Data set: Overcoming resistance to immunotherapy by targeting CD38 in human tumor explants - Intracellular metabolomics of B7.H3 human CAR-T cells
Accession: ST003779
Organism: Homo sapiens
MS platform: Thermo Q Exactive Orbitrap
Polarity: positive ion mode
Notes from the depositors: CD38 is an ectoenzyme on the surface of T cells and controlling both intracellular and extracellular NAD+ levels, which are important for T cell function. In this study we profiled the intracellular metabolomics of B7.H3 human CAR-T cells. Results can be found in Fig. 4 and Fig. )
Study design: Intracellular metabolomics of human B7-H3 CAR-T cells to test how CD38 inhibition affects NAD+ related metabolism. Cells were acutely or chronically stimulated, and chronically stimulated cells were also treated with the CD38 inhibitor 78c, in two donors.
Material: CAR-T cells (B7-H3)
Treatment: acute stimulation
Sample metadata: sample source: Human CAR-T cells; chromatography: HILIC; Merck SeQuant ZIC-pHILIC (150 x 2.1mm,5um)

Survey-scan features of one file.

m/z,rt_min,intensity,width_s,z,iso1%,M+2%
165.077,1.34,1.3e6,6,-,-,-
169.109,1.34,1.3e6,6,-,-,-
164.093,1.34,1.3e6,8,-,-,-
194.104,1.34,1.3e6,5,-,-,-
202.109,1.34,1.2e6,5,-,-,-
217.120,1.34,1.2e6,4,-,-,-
206.104,1.34,1.2e6,5,-,-,-
168.113,1.34,1.2e6,6,-,-,-
176.093,1.34,1.1e6,5,-,-,-
208.120,1.34,1.1e6,4,-,-,-
164.082,1.34,1.1e6,5,-,-,-
161.082,1.34,1.0e6,5,-,-,-
205.109,1.34,1.0e6,6,-,-,-
232.120,1.34,1.0e6,4,-,-,-
197.104,1.34,9.8e5,6,-,-,-
153.077,1.34,9.6e5,9,-,-,-
218.104,1.34,9.5e5,5,-,-,-
188.093,1.34,8.6e5,8,-,-,-
209.104,1.34,8.6e5,6,-,-,-
182.093,1.34,8.4e5,5,-,-,-
124.051,1.34,8.2e5,5,-,-,-
195.088,1.34,8.0e5,8,-,-,-
178.098,1.34,7.9e5,5,-,-,-
184.108,1.34,7.9e5,6,-,-,-
195.124,1.34,7.6e5,5,-,-,-
134.072,1.34,7.5e5,6,-,-,-
234.135,1.34,7.2e5,5,-,-,-
192.125,1.34,7.2e5,6,-,-,-
216.125,1.34,7.1e5,5,-,-,-
189.114,1.34,7.0e5,6,-,-,-
259.131,1.34,6.8e5,5,-,-,-
223.119,1.34,6.7e5,4,-,-,-
247.130,1.34,6.5e5,4,-,-,-
219.099,1.34,6.5e5,5,-,-,-
183.124,1.34,6.4e5,5,-,-,-
211.119,1.34,6.4e5,5,-,-,-
246.135,1.34,6.2e5,5,-,-,-
233.115,1.34,6.2e5,5,-,-,-
222.135,1.34,6.0e5,5,-,-,-
236.114,1.34,6.0e5,5,-,-,-
187.098,1.34,5.8e5,5,-,-,-
229.120,1.34,5.8e5,5,-,-,-
180.113,1.34,5.8e5,6,-,-,-
224.115,1.34,5.3e5,4,-,-,-
250.130,1.34,5.0e5,4,-,-,-
245.115,1.34,4.9e5,6,-,-,-
244.120,1.34,4.9e5,5,-,-,-
204.088,1.34,4.7e5,5,-,-,-
211.181,1.34,4.6e5,63,-,-,-
221.104,1.34,4.6e5,6,-,-,-
238.130,1.34,4.5e5,7,-,-,-
196.108,1.34,4.5e5,5,-,-,-
173.082,1.34,4.5e5,8,-,-,-
248.114,1.34,4.5e5,5,-,-,-
273.146,1.34,4.4e5,5,-,-,-
219.124,1.34,4.4e5,6,-,-,-
222.099,1.34,4.4e5,4,-,-,-
196.120,1.34,4.3e5,6,-,-,-
261.146,1.34,4.3e5,6,-,-,-
221.115,1.34,4.2e5,7,-,-,-
214.109,1.34,4.2e5,6,-,-,-
235.130,1.34,4.2e5,5,-,-,-
230.104,1.34,4.1e5,6,-,-,-
217.109,1.34,4.1e5,5,-,-,-
174.078,1.34,4.0e5,6,-,-,-
194.093,1.34,4.0e5,6,-,-,-
185.104,1.34,3.9e5,8,-,-,-
243.135,1.34,3.9e5,6,-,-,-
120.056,1.34,3.9e5,6,-,-,-
113.082,1.34,3.9e5,5,-,-,-
162.103,1.34,3.8e5,6,-,-,-
203.104,1.34,3.8e5,11,-,-,-
231.135,1.34,3.7e5,8,-,-,-
225.135,1.34,3.7e5,8,-,-,-
207.088,1.34,3.6e5,8,-,-,-
271.130,1.34,3.6e5,5,-,-,-
203.093,1.34,3.6e5,6,-,-,-
235.119,1.34,3.5e5,5,-,-,-
199.119,1.34,3.5e5,5,-,-,-
277.141,1.34,3.4e5,7,-,-,-
289.141,1.34,3.4e5,7,-,-,-
262.130,1.34,3.4e5,7,-,-,-
182.104,1.34,3.4e5,8,-,-,-
182.129,1.34,3.4e5,5,-,-,-
215.104,1.34,3.4e5,6,-,-,-
191.129,1.34,3.3e5,6,-,-,-
286.141,1.34,3.3e5,5,-,-,-
263.125,1.34,3.2e5,9,-,-,-
180.077,1.34,3.2e5,8,-,-,-
241.120,1.34,3.2e5,5,-,-,-
248.151,1.34,3.2e5,7,-,-,-
258.135,1.34,3.1e5,8,-,-,-
212.114,1.34,3.1e5,5,-,-,-
221.140,1.34,3.0e5,8,-,-,-
255.135,1.34,2.9e5,7,-,-,-
274.141,1.34,2.9e5,11,-,-,-
838.560,1.56,5.7e5,13,-,-,-
887.564,1.56,5.0e5,13,1,52,-
836.546,1.56,4.8e5,13,1,60,-
154.098,1.58,3.0e6,8,-,-,-
179.093,1.58,2.9e6,8,-,-,-
193.109,1.58,2.4e6,7,-,-,-
152.082,1.58,2.2e6,12,-,-,-
111.092,1.58,2.0e6,6,-,-,-
181.109,1.58,2.0e6,7,-,-,-
217.120,1.58,1.9e6,7,-,-,-
220.120,1.58,1.8e6,7,-,-,-
138.103,1.58,1.8e6,7,-,-,-
904.592,1.58,1.7e6,13,1,53,-
156.077,1.58,1.7e6,12,-,-,-
139.098,1.58,1.6e6,8,-,-,-
168.113,1.58,1.6e6,7,-,-,-
148.087,1.58,1.6e6,7,-,-,-
113.071,1.58,1.6e6,12,-,-,-
150.103,1.58,1.6e6,7,-,-,-
206.104,1.58,1.5e6,7,-,-,-
127.087,1.58,1.4e6,12,-,-,-
197.104,1.58,1.4e6,6,-,-,-
191.093,1.58,1.4e6,7,-,-,-
176.093,1.58,1.4e6,7,-,-,-
209.104,1.58,1.3e6,6,-,-,-
178.109,1.58,1.3e6,9,-,-,-
177.114,1.58,1.3e6,7,-,-,-
232.120,1.58,1.2e6,7,-,-,-
208.120,1.58,1.2e6,7,-,-,-
141.077,1.58,1.2e6,12,-,-,-
164.082,1.58,1.2e6,8,-,-,-
205.109,1.58,1.1e6,10,-,-,-
195.088,1.58,1.1e6,8,-,-,-
161.082,1.58,1.1e6,8,-,-,-
182.093,1.58,1.0e6,8,-,-,-
142.098,1.58,1.0e6,12,-,-,-
153.114,1.58,1.0e6,12,-,-,-
211.119,1.58,9.9e5,6,-,-,-
139.087,1.58,9.9e5,8,-,-,-
142.061,1.58,9.3e5,7,-,-,-
218.104,1.58,9.1e5,7,-,-,-
216.125,1.58,8.9e5,6,-,-,-
234.135,1.58,8.9e5,7,-,-,-
183.124,1.58,8.9e5,9,-,-,-
189.114,1.58,8.9e5,7,-,-,-
178.098,1.58,8.7e5,7,-,-,-
259.130,1.58,8.5e5,6,-,-,-
247.130,1.58,8.3e5,6,-,-,-
180.113,1.58,8.3e5,6,-,-,-
109.076,1.58,8.1e5,7,-,-,-
627.535,1.58,8.1e5,12,1,48,-
204.125,1.58,8.1e5,6,-,-,-
129.102,1.58,7.9e5,10,-,-,-
250.130,1.58,7.7e5,6,-,-,-
192.125,1.58,7.6e5,8,-,-,-
177.077,1.58,7.5e5,12,-,-,-
223.119,1.58,7.1e5,7,-,-,-
150.066,1.58,7.0e5,7,-,-,-
246.135,1.58,6.8e5,5,-,-,-
108.056,1.58,6.5e5,8,-,-,-
229.120,1.58,6.5e5,9,-,-,-
143.082,1.58,6.3e5,13,-,-,-
245.115,1.58,6.3e5,9,-,-,-
221.104,1.58,6.2e5,6,-,-,-
182.129,1.58,6.0e5,5,-,-,-
219.124,1.58,5.9e5,9,-,-,-
172.072,1.58,5.8e5,5,-,-,-
141.103,1.58,5.7e5,5,-,-,-
191.129,1.58,5.6e5,6,-,-,-
210.099,1.58,5.6e5,6,-,-,-
243.136,1.58,5.6e5,5,-,-,-
265.141,1.58,5.6e5,6,-,-,-
137.071,1.58,5.6e5,13,-,-,-
174.078,1.58,5.6e5,5,-,-,-
162.103,1.58,5.5e5,5,-,-,-
277.141,1.58,5.4e5,5,-,-,-
203.104,1.58,5.4e5,6,-,-,-
214.109,1.58,5.4e5,6,-,-,-
235.130,1.58,5.3e5,9,-,-,-
207.088,1.58,5.0e5,7,-,-,-
231.135,1.58,4.9e5,5,-,-,-
225.135,1.58,4.8e5,5,-,-,-
249.146,1.58,4.7e5,7,-,-,-
155.082,1.58,4.7e5,9,-,-,-
121.076,1.58,4.6e5,6,-,-,-
139.062,1.58,4.5e5,5,-,-,-
271.130,1.58,4.4e5,6,-,-,-
812.547,1.58,4.3e5,13,-,-,-
215.104,1.58,4.1e5,5,-,-,-
152.119,1.58,4.1e5,6,-,-,-
248.151,1.58,3.9e5,7,-,-,-
123.092,1.58,3.9e5,6,-,-,-
788.547,1.58,3.7e5,13,1,64,-
231.124,1.58,3.6e5,5,-,-,-
301.141,1.58,3.5e5,7,-,-,-
228.124,1.58,3.4e5,9,-,-,-
885.549,1.58,3.2e5,9,-,-,-
140.118,1.58,3.1e5,6,-,-,-
902.576,1.60,6.2e5,13,1,55,-
603.536,1.60,3.4e5,14,-,-,-
97.076,1.62,3.1e6,13,-,-,-
155.093,1.62,2.2e6,8,-,-,-
170.093,1.62,2.1e6,8,-,-,-
117.066,1.62,1.7e6,8,-,-,-
169.109,1.62,1.7e6,8,-,-,-
145.097,1.62,1.7e6,8,-,-,-
194.104,1.62,1.6e6,8,-,-,-
115.087,1.62,1.5e6,12,-,-,-
144.113,1.62,1.2e6,12,-,-,-
116.082,1.62,1.0e6,8,-,-,-
131.082,1.62,1.0e6,14,-,-,-
183.088,1.62,9.8e5,8,-,-,-
158.093,1.62,9.6e5,9,-,-,-
87.092,1.62,9.0e5,14,-,-,-
195.124,1.62,9.0e5,7,-,-,-
102.066,1.62,8.9e5,9,-,-,-
144.077,1.62,8.5e5,16,-,-,-
130.098,1.62,8.1e5,12,-,-,-
89.071,1.62,7.9e5,13,-,-,-
233.115,1.62,7.3e5,6,-,-,-
219.099,1.62,6.9e5,7,-,-,-
180.088,1.62,6.4e5,12,-,-,-
196.109,1.62,6.3e5,7,-,-,-
84.056,1.62,5.2e5,15,-,-,-
99.092,1.62,4.9e5,14,-,-,-
244.120,1.62,4.9e5,6,-,-,-
212.115,1.62,4.7e5,6,-,-,-
217.109,1.62,4.2e5,6,-,-,-
75.055,1.62,3.8e5,14,-,-,-
907.610,1.62,3.0e5,10,-,-,-
778.574,1.64,9.9e5,15,1,56,-
816.589,1.64,8.5e5,12,1,58,-
554.177,1.64,7.0e5,10,-,-,-
702.214,1.64,6.7e5,10,1,71,48
654.333,1.64,6.1e5,12,-,-,-
663.456,1.64,5.8e5,12,-,-,-
730.539,1.64,5.2e5,13,-,-,-
776.232,1.64,5.1e5,10,-,-,-
814.564,1.64,4.9e5,14,1,45,-
880.590,1.64,4.8e5,12,1,65,-
664.459,1.64,4.3e5,13,-,-,-
712.528,1.64,4.3e5,10,-,-,-
463.131,1.64,4.0e5,13,-,-,-
538.521,1.64,4.0e5,15,-,-,-
804.553,1.64,3.5e5,13,-,-,-
798.599,1.64,3.5e5,12,-,-,-
742.539,1.64,3.2e5,15,-,-,-
839.563,1.64,3.1e5,12,-,-,-
728.559,1.64,3.1e5,15,-,-,-
702.541,1.64,3.0e5,7,-,-,-
836.615,1.66,3.0e6,13,1,51,-
818.607,1.66,2.8e6,13,1,61,-
752.559,1.66,2.6e6,15,1,46,27
790.573,1.66,2.2e6,13,1,55,-
814.632,1.66,2.2e6,14,1,48,13
780.554,1.66,2.1e6,13,1,55,-
748.528,1.66,1.9e6,14,1,49,-
746.570,1.66,1.6e6,18,1,44,-
716.559,1.66,1.6e6,15,-,-,-
776.558,1.66,1.6e6,14,1,41,-
813.684,1.66,1.3e6,20,1,51,-
297.083,1.66,1.3e6,12,-,-,-
764.559,1.66,1.2e6,12,1,57,-
774.600,1.66,1.1e6,16,1,50,-
389.112,1.66,1.1e6,10,1,35,19
371.102,1.66,1.1e6,12,1,26,-
184.074,1.66,1.0e6,18,-,-,-
744.555,1.66,9.3e5,13,1,51,-
702.567,1.66,9.1e5,16,-,-,-
722.513,1.66,8.5e5,13,1,41,-
742.575,1.66,8.0e5,15,1,41,-
774.544,1.66,7.9e5,14,1,71,-
756.553,1.66,6.7e5,12,1,46,-
856.585,1.66,6.7e5,10,1,47,-
680.481,1.66,6.4e5,13,1,51,-
800.616,1.66,6.2e5,17,1,56,-
692.559,1.66,6.2e5,16,1,52,-
84.509,1.66,6.2e5,16,-,-,-
860.617,1.66,6.0e5,12,1,65,-
830.569,1.66,6.0e5,13,1,60,-
87.400,1.66,5.9e5,14,-,-,-
858.601,1.66,5.6e5,10,-,-,-
706.540,1.66,5.1e5,13,1,42,-
738.544,1.66,5.1e5,12,1,62,-
729.591,1.66,4.7e5,16,-,-,-
84.508,1.66,4.4e5,14,-,-,-
777.233,1.66,4.4e5,9,3,151,-
87.398,1.66,4.3e5,13,-,-,-
822.600,1.66,4.0e5,17,-,-,-
850.251,1.66,3.9e5,13,1,74,-
89.842,1.66,3.9e5,10,-,-,-
88.289,1.66,3.8e5,10,-,-,-
190.072,1.66,3.6e5,10,-,-,-
854.570,1.66,3.5e5,13,-,-,-
778.232,1.66,3.4e5,9,-,-,-
90.066,1.66,3.4e5,12,-,-,-
629.551,1.66,3.2e5,15,-,-,-
85.398,1.66,3.1e5,13,-,-,-
341.305,1.66,2.9e5,10,-,-,-
714.606,1.68,1.1e6,10,1,51,-
450.380,1.68,1.1e6,13,-,-,-
675.544,1.68,8.1e5,19,1,45,-
780.590,1.68,7.6e5,14,1,50,-
689.559,1.68,5.3e5,19,-,-,-
690.541,1.68,4.9e5,16,1,52,-
730.575,1.68,4.0e5,14,-,-,-
706.574,1.68,3.5e5,13,-,-,-
433.353,1.68,2.9e5,12,-,-,-
399.251,1.69,2.3e6,13,1,24,-
422.348,1.69,2.0e6,13,1,26,-
772.585,1.69,1.3e6,15,1,58,-
223.064,1.69,1.1e6,16,-,-,-
686.574,1.69,9.2e5,10,1,51,-
313.274,1.69,6.1e5,14,-,-,-
811.667,1.69,5.2e5,14,1,55,-
740.559,1.69,4.3e5,16,-,-,-
742.636,1.69,4.2e5,8,-,-,-
505.413,1.69,3.7e5,10,-,-,-
401.342,1.69,3.5e5,16,-,-,-
731.607,1.69,3.3e5,15,-,-,-
795.575,1.69,3.1e5,15,-,-,-
758.606,1.69,3.0e5,17,-,-,-
701.560,1.71,2.2e6,16,-,-,-
387.311,1.71,1.7e6,14,1,30,-
427.304,1.71,1.3e6,14,-,-,-
405.322,1.71,7.4e5,12,-,-,-
415.342,1.71,6.7e5,14,-,-,-
717.562,1.71,6.7e5,16,-,-,-
343.154,1.71,6.5e5,16,-,-,-
775.640,1.71,5.7e5,17,-,-,-
799.639,1.71,5.1e5,13,1,45,-
452.285,1.71,4.7e5,12,-,-,-
455.335,1.71,4.6e5,19,-,-,-
735.573,1.71,4.5e5,16,-,-,-
355.285,1.71,4.2e5,14,-,-,-
767.541,1.71,4.1e5,17,-,-,-
520.510,1.71,3.8e5,16,-,-,-
824.650,1.71,3.5e5,13,-,-,-
770.504,1.71,3.5e5,10,-,-,-
390.322,1.71,3.0e5,12,-,-,-
460.270,1.73,2.5e6,17,1,33,-
473.265,1.73,1.2e6,15,-,-,-
421.318,1.73,4.2e5,12,-,-,-
387.193,1.75,2.2e6,14,-,-,-
327.253,1.75,1.7e6,14,1,22,-
367.246,1.75,5.1e5,14,-,-,-
530.289,1.75,4.0e5,14,-,-,-
457.240,1.75,3.8e5,15,-,-,-
437.194,1.77,2.2e6,15,-,-,-
428.307,1.77,3.2e5,12,-,-,-
149.065,1.77,3.0e5,10,-,-,-
281.139,1.79,2.3e6,20,1,19,-
536.213,1.79,1.8e6,13,1,37,-
105.034,1.79,1.5e6,21,-,-,-
458.235,1.79,1.2e6,15,1,22,-
327.008,1.79,1.1e6,12,-,-,-
243.183,1.79,8.0e5,14,-,-,-
362.291,1.79,6.7e5,15,-,-,-
295.118,1.79,6.6e5,15,-,-,-
518.276,1.79,6.1e5,16,-,-,-
345.264,1.79,5.6e5,14,-,-,-
519.186,1.79,4.3e5,15,-,-,-
305.175,1.79,4.1e5,15,-,-,-
596.365,1.79,3.6e5,6,-,-,-
331.003,1.79,3.4e5,9,-,-,-
299.222,1.79,3.3e5,10,-,-,-
135.081,1.81,1.7e6,14,-,-,-
441.208,1.81,9.9e5,13,1,34,-
329.005,1.81,9.5e5,12,-,-,-
572.335,1.81,5.6e5,15,1,47,-
453.168,1.81,5.3e5,15,-,-,-
388.197,1.81,4.9e5,17,-,-,-
171.138,1.81,4.4e5,12,-,-,-
404.220,1.81,4.2e5,14,-,-,-
510.393,1.81,3.6e5,15,-,-,-
353.079,1.81,3.2e5,12,-,-,-
524.372,1.83,2.1e6,19,1,24,-
517.292,1.83,1.3e6,5,-,-,-
360.181,1.83,1.1e6,16,-,-,-
438.198,1.83,5.9e5,15,-,-,-
397.201,1.83,5.7e5,17,-,-,-
535.217,1.83,4.8e5,14,-,-,-
107.086,1.83,4.0e5,23,-,-,-
409.179,1.83,2.9e5,8,-,-,-
163.076,1.85,3.0e6,19,1,9,86
162.076,1.85,2.8e6,10,-,-,-
522.357,1.85,8.5e5,20,1,31,-
276.196,1.85,7.9e5,14,-,-,-
299.162,1.85,5.9e5,8,-,-,-
288.290,1.85,5.2e5,15,-,-,-
235.165,1.85,4.3e5,10,-,-,-
474.269,1.85,4.2e5,15,-,-,-
149.054,1.85,3.8e5,8,-,-,-
364.151,1.87,2.3e6,12,1,23,-
240.121,1.87,5.9e5,10,-,-,-
147.040,1.87,5.0e5,12,-,-,-
290.171,1.87,4.9e5,10,-,-,-
280.137,1.87,4.7e5,15,-,-,-
138.103,1.89,3.1e6,5,-,-,-
138.066,1.89,3.0e6,5,-,-,-
194.104,1.89,2.9e6,5,-,-,-
117.066,1.89,2.8e6,5,-,-,-
145.097,1.89,2.8e6,5,-,-,-
115.087,1.89,2.8e6,5,-,-,-
